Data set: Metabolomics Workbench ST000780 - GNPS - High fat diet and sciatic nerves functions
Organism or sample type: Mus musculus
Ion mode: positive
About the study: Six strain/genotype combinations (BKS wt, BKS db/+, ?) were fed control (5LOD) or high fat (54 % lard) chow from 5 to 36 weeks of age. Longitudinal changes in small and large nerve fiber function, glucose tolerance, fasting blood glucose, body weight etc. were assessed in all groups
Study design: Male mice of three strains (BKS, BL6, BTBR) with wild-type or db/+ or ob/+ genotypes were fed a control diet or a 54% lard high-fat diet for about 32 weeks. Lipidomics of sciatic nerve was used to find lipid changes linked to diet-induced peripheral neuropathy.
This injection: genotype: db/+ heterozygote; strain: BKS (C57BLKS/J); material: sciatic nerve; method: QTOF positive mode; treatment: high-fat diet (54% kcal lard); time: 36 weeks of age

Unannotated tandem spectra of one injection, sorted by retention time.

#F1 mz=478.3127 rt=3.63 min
55.0653 <47>, 83.0911 <39>, 88.0761 <107>, 88.0887 <30>, 100.1136 <521>, 116.9675 <22>, 195.0365 <382>, 461.3616 <46>, 478.3170 <999>

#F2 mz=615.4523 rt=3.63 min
89.0630 <48>, 133.0858 <78>, 385.3615 <60>, 415.2628 <38>, 481.2158 <152>, 495.2253 <55>, 555.2499 <262>, 606.9402 <197>, 613.4755 <43>, 615.4528 <999>

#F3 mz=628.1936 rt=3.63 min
223.0652 <260>, 281.0496 <185>, 297.0834 <118>, 341.0173 <214>, 355.0699 <999>, 371.1000 <885>, 429.0930 <135>, 445.1185 <210>, 593.1753 <125>, 628.1937 <511>

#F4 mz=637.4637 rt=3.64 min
337.0211 <120>, 449.1420 <86>, 525.1756 <252>, 576.4225 <137>, 577.2371 <117>, 581.2365 <415>, 628.9484 <123>, 628.9752 <92>, 635.4182 <82>, 637.4666 <999>

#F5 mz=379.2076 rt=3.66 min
110.1063 <54>, 149.0209 <299>, 214.9612 <169>, 217.0191 <166>, 270.2840 <42>, 280.0929 <193>, 342.3093 <71>, 343.3101 <143>, 344.3150 <999>, 362.3234 <573>

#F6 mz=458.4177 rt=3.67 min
83.0890 <48>, 100.1133 <546>, 323.2256 <277>, 324.2304 <999>, 342.2453 <162>, 342.2696 <29>, 398.2668 <210>, 440.3058 <33>, 458.4210 <367>

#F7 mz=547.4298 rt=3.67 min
59.0626 <64>, 59.0673 <168>, 340.2886 <115>, 353.2328 <78>, 365.3159 <80>, 427.0057 <129>, 427.0243 <172>, 487.0388 <368>, 487.2428 <92>, 547.4247 <999>

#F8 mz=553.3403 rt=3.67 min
116.9663 <67>, 184.0712 <95>, 195.0355 <999>, 535.3996 <71>

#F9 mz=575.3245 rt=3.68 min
217.0176 <999>, 381.2994 <110>, 575.3218 <243>

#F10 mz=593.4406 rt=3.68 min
89.0618 <49>, 131.0671 <29>, 133.0855 <45>, 177.1120 <88>, 221.1326 <37>, 414.3051 <105>, 517.3129 <33>, 540.9019 <29>, 584.9196 <228>, 593.4433 <999>

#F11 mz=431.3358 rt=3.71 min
101.1299 <64>, 116.9671 <195>, 129.0551 <265>, 195.0342 <999>, 237.0813 <964>, 326.9784 <153>, 340.2912 <234>, 341.2999 <226>, 341.3102 <235>, 413.3235 <280>

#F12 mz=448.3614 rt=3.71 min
129.0550 <157>, 181.9540 <71>, 267.2707 <41>, 341.3027 <658>, 383.3093 <53>, 383.3247 <42>, 395.3207 <160>, 413.3275 <999>, 431.3336 <583>, 448.3617 <381>
